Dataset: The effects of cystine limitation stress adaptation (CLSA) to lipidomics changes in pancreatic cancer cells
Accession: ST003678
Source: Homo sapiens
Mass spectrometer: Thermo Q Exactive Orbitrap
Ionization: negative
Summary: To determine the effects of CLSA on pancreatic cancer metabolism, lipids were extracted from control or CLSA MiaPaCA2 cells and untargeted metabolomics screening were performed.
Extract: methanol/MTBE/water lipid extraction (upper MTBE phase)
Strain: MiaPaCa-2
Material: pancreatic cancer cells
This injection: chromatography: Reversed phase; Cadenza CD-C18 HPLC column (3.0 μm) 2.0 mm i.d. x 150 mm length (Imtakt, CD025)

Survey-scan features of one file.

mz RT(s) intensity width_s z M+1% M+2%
365.1824 1592 7.0e4 70 - - -
201.1503 1592 6.1e4 22 - - -
435.0082 1592 5.9e4 34 - - -
294.9826 1594 3.0e5 284 - - -
264.9344 1594 1.2e5 66 - - -
594.9645 1594 1.0e5 132 - - -
319.0393 1594 9.8e4 34 - - -
389.1823 1597 1.2e5 42 - - -
479.2140 1597 1.1e5 30 - - -
379.1616 1597 8.4e4 42 - - -
333.0183 1597 7.8e4 82 - - -
862.6974 1597 6.9e4 9 - - -
247.0011 1597 6.7e4 104 - - -
445.2084 1597 6.6e4 42 - - -
451.1822 1597 6.2e4 21 - - -
459.1491 1597 6.1e4 16 - - -
261.1345 1597 5.7e4 35 - - -
533.2603 1597 5.5e4 35 - - -
561.0381 1597 5.3e4 21 - - -
159.9765 1597 5.3e4 38 - - -
505.2659 1597 5.1e4 19 - - -
859.6975 1597 5.1e4 16 - - -
165.1042 1597 5.0e4 68 - - -
377.1461 1599 1.1e5 42 - - -
447.1878 1599 9.8e4 38 - - -
343.1403 1599 9.4e4 38 - - -
447.2243 1599 8.6e4 59 - - -
335.1353 1599 8.3e4 41 - - -
219.1032 1599 8.2e4 351 - - -
283.1918 1599 7.6e4 85 - - -
491.2137 1599 6.7e4 33 - - -
433.1720 1599 5.8e4 41 - - -
505.2293 1599 5.4e4 21 - - -
301.1661 1599 4.9e4 25 - - -
158.9763 1603 4.4e5 44 - - -
930.7203 1603 1.9e5 12 1 65 -
900.6754 1603 1.8e5 16 - - -
874.6973 1603 1.4e5 10 - - -
928.7423 1603 1.3e5 12 - - -
477.2351 1603 9.7e4 19 - - -
321.0182 1603 7.5e4 80 - - -
403.1615 1603 7.4e4 28 - - -
329.1246 1603 6.5e4 35 - - -
387.1667 1603 6.2e4 38 - - -
226.9666 1603 5.6e4 35 - - -
673.4858 1603 5.5e4 18 - - -
313.2389 1603 5.5e4 41 - - -
283.0014 1603 5.4e4 35 - - -
241.0722 1603 5.4e4 35 - - -
263.0774 1603 5.3e4 28 - - -
253.0109 1603 5.2e4 42 - - -
245.1397 1603 5.1e4 41 - - -
242.9439 1603 4.9e4 18 - - -
316.9484 1606 5.6e5 18 - - -
144.9928 1606 3.2e5 100 - - -
384.9360 1606 2.4e5 19 - - -
176.9988 1606 1.8e5 102 - - -
452.9233 1606 1.5e5 13 - - -
213.0387 1606 1.4e5 28 - - -
144.9244 1606 1.2e5 42 - - -
259.0823 1606 1.2e5 44 - - -
332.9223 1606 9.9e4 27 - - -
227.0542 1606 9.8e4 13 - - -
197.9639 1606 9.2e4 16 - - -
213.0161 1606 8.9e4 19 - - -
481.2299 1606 8.4e4 30 - - -
990.7957 1606 8.3e4 19 1 80 -
191.0145 1606 8.0e4 42 - - -
159.0084 1606 7.7e4 25 - - -
501.0362 1606 7.0e4 276 - - -
297.9592 1606 7.0e4 46 - - -
326.9892 1606 6.9e4 49 - - -
333.9384 1606 6.9e4 18 - - -
437.2036 1606 6.8e4 25 - - -
353.0048 1606 6.6e4 68 - - -
230.0287 1606 6.6e4 38 - - -
189.0413 1606 6.5e4 38 - - -
204.9737 1606 6.1e4 59 - - -
319.0026 1606 5.9e4 42 - - -
218.9892 1606 5.9e4 142 - - -
285.0982 1606 5.8e4 41 - - -
239.0153 1606 5.5e4 36 - - -
417.0176 1606 5.2e4 42 - - -
435.2244 1606 5.1e4 25 - - -
449.2034 1609 7.8e4 28 - - -
387.2028 1609 6.0e4 41 - - -
258.9160 1609 6.0e4 35 - - -
241.0335 1609 5.5e4 35 - - -
744.5579 1609 5.4e4 21 - - -
351.0456 1609 5.0e4 36 - - -
315.0080 1609 4.8e4 29 - - -
725.6453 1613 5.0e5 12 1 46 -
1343.9026 1613 4.6e5 12 1 87 -
698.6272 1613 2.2e5 12 - - -
776.6444 1613 2.1e5 9 1 56 -
444.9735 1613 1.4e5 181 - - -
840.6914 1613 1.3e5 12 - - -
243.1604 1613 7.9e4 65 - - -
465.0184 1613 6.0e4 46 - - -
549.2553 1613 5.5e4 42 - - -
